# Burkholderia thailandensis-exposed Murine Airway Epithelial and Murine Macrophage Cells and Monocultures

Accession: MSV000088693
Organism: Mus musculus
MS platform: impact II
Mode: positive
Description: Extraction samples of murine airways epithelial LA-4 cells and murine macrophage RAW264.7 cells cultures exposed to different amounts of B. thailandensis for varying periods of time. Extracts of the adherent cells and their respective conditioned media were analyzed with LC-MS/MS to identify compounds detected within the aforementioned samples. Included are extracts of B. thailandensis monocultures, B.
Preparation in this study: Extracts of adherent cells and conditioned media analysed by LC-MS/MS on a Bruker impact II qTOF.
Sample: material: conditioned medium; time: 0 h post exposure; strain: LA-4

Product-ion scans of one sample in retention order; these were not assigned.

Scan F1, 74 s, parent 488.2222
# mz	RA %
114.038	16
127.040	4
144.065	10
148.076	5
160.043	100
162.076	21
176.071	17
193.098	4
217.064	16
289.141	13

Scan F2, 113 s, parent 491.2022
# mz	RA %
91.054	4
114.037	20
144.066	9
160.043	100
162.077	18
176.071	21
193.099	4
217.064	15
271.128	12
289.140	16
307.151	10
482.198	6
491.202	17

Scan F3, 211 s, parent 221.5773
# mz	RA %
84.045	15
106.040	5
130.050	15
148.051	100

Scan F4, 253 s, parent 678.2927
# mz	RA %
147.092	100
359.100	18
456.724	4
678.290	70

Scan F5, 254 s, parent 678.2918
# mz	RA %
147.092	100
359.100	20
456.724	6
678.290	67

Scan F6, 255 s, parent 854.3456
# mz	RA %
147.092	68
160.043	11
174.058	6
309.127	20
353.117	82
359.100	68
635.771	5
678.291	100

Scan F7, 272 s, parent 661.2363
# mz	RA %
128.053	13
174.058	49
177.102	8
309.127	100
353.117	34

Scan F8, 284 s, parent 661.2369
# mz	RA %
128.053	11
160.042	15
174.058	42
177.102	7
263.121	9
309.126	100
353.116	34

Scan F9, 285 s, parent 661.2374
# mz	RA %
128.053	11
136.076	4
160.043	17
174.058	46
177.103	8
263.121	9
309.127	100
311.125	4
353.117	36

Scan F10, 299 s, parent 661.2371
# mz	RA %
128.053	11
136.076	4
160.043	12
174.058	42
177.102	7
263.121	8
309.127	100
311.125	4
353.117	23

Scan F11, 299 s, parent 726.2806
# mz	RA %
116.071	11
160.043	43
174.058	40
177.102	8
217.064	7
253.131	10
263.122	7
309.127	38
331.109	5
353.116	100
375.100	11

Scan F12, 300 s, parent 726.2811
# mz	RA %
116.071	12
128.053	9
136.076	4
160.043	44
174.058	43
177.102	8
217.064	7
253.131	7
263.121	7
309.127	40
331.109	3
353.116	100
375.099	7

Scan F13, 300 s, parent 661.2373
# mz	RA %
128.053	11
136.076	5
160.043	12
174.058	43
177.102	7
263.121	8
309.127	100
311.125	4
353.116	25

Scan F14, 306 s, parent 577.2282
# mz	RA %
114.037	8
144.066	6
160.042	100
162.076	16
176.071	26
217.064	15
335.107	10
497.710	5
577.226	30

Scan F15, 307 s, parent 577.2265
# mz	RA %
114.038	10
160.043	100
161.045	7
176.070	29
217.065	16
335.107	10
497.706	6
577.226	28

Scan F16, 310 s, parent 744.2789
# mz	RA %
160.043	100
176.071	65
251.102	4
335.106	24
338.171	5
355.066	5
410.138	9

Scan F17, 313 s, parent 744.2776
# mz	RA %
160.043	100
176.071	52
335.106	19
338.171	4
410.136	6

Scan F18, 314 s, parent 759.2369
# mz	RA %
114.037	4
160.043	100
217.064	18
335.107	23
425.137	66

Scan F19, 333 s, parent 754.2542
# mz	RA %
160.043	44
162.076	14
176.071	10
193.097	3
217.064	5
261.021	8
335.107	9
337.140	7
355.063	100
577.224	31
658.274	5

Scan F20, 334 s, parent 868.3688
# mz	RA %
86.097	4
175.108	18
232.130	7
289.151	21
355.063	10
504.155	17
519.240	8
868.367	100

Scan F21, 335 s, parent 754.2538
# mz	RA %
160.043	46
162.076	15
176.070	11
217.064	6
261.022	11
335.107	9
355.063	100
389.114	7
577.224	32

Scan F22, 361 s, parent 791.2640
# mz	RA %
116.071	4
160.043	100
176.070	7
217.064	19
335.107	25
367.132	26
425.138	72

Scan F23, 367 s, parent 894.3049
# mz	RA %
90.056	5
160.043	71
176.070	4
217.064	12
335.106	22
367.132	100

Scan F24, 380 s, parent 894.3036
# mz	RA %
90.055	4
160.043	74
176.070	3
217.065	14
309.127	7
335.106	20
353.117	9
367.132	100

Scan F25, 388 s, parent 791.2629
# mz	RA %
114.037	3
160.043	100
176.071	8
200.038	3
217.064	19
220.043	7
266.102	7
335.106	27
367.133	27
425.138	71

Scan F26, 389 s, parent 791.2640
# mz	RA %
160.043	100
176.071	9
200.038	4
217.064	22
220.043	7
266.102	7
335.106	26
367.132	27
425.138	81

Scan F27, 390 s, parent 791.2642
# mz	RA %
160.043	100
176.071	10
200.038	3
217.064	20
220.043	7
266.102	7
335.106	27
367.132	27
425.137	79

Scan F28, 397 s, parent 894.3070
# mz	RA %
90.055	5
160.043	71
176.070	4
208.097	10
217.064	13
220.042	4
335.106	22
353.116	10
367.132	100

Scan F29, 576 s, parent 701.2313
# mz	RA %
114.037	27
160.043	48
171.059	11
174.058	20
186.058	37
187.087	24
203.084	38
217.064	11
289.100	11
309.127	16
321.126	40
367.132	13
494.140	11
701.228	100

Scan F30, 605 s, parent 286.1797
# mz	RA %
130.065	4
144.045	5
159.068	21
162.054	7
175.062	9
184.075	17
198.091	10
286.180	100

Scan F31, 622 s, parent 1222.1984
# mz	RA %
259.091	3
441.161	7
1219.625	5
1219.907	5
1222.199	100

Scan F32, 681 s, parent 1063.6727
# mz	RA %
104.107	71
184.073	100
258.110	3
502.329	5
520.339	70
526.330	4
544.339	66
1063.670	93

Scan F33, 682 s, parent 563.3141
# mz	RA %
104.107	100
146.982	20
343.193	4
507.248	36
563.312	51

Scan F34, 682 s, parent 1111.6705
# mz	RA %
104.107	85
184.073	99
507.248	4
526.329	6
544.339	97
550.329	6
566.322	5
568.339	85
1109.652	4
1111.670	100

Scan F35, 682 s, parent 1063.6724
# mz	RA %
104.107	74
184.073	100
502.328	5
520.340	59
526.329	4
544.339	54
1063.670	89

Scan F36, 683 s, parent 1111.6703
# mz	RA %
104.107	76
105.110	4
184.073	91
185.077	5
526.330	6
544.340	100
550.329	6
568.340	91
1111.671	95

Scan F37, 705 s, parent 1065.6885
# mz	RA %
104.107	79
184.073	100
258.110	4
478.329	6
496.340	85
552.346	4
570.355	56
1063.668	5
1065.687	96

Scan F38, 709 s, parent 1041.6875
# mz	RA %
104.107	66
184.073	100
478.331	4
496.340	59
528.345	3
546.355	44
1039.672	5
1041.687	84

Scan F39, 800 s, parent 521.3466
# mz	RA %
104.107	52
184.073	100
521.344	6

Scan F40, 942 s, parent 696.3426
# mz	RA %
147.117	6
239.048	4
337.025	19
393.087	29
525.181	21
581.243	40
637.305	100
659.287	16

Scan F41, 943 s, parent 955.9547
# mz	RA %
581.243	30
637.306	100

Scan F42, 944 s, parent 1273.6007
# mz	RA %
581.244	16
637.307	100
638.310	38
1273.604	30

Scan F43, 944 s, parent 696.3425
# mz	RA %
147.117	7
239.047	5
337.024	22
393.088	32
525.181	24
581.244	45
637.306	100
659.288	13

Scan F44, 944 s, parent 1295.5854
# mz	RA %
637.307	8
659.288	100
660.291	31
977.938	16
1293.590	6
1295.586	52

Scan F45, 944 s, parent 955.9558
# mz	RA %
581.243	28
637.306	100

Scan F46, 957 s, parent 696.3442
# mz	RA %
147.116	5
393.087	29
581.241	44
637.303	100
659.287	58

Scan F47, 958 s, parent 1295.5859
# mz	RA %
659.287	100
660.289	32
977.938	23
1295.584	62

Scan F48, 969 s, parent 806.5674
# mz	RA %
86.096	20
146.982	91
184.073	100
601.519	7
623.500	10
804.548	4
806.563	75

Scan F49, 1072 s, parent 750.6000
# mz	RA %
184.073	34
301.141	11
413.265	100
747.605	3

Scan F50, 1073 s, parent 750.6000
# mz	RA %
184.074	29
301.141	14
413.266	100
747.608	4

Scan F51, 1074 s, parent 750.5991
# mz	RA %
184.074	35
301.142	13
413.266	100
747.608	4

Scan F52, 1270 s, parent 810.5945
# mz	RA %
86.097	11
184.073	100
808.580	16
810.599	30
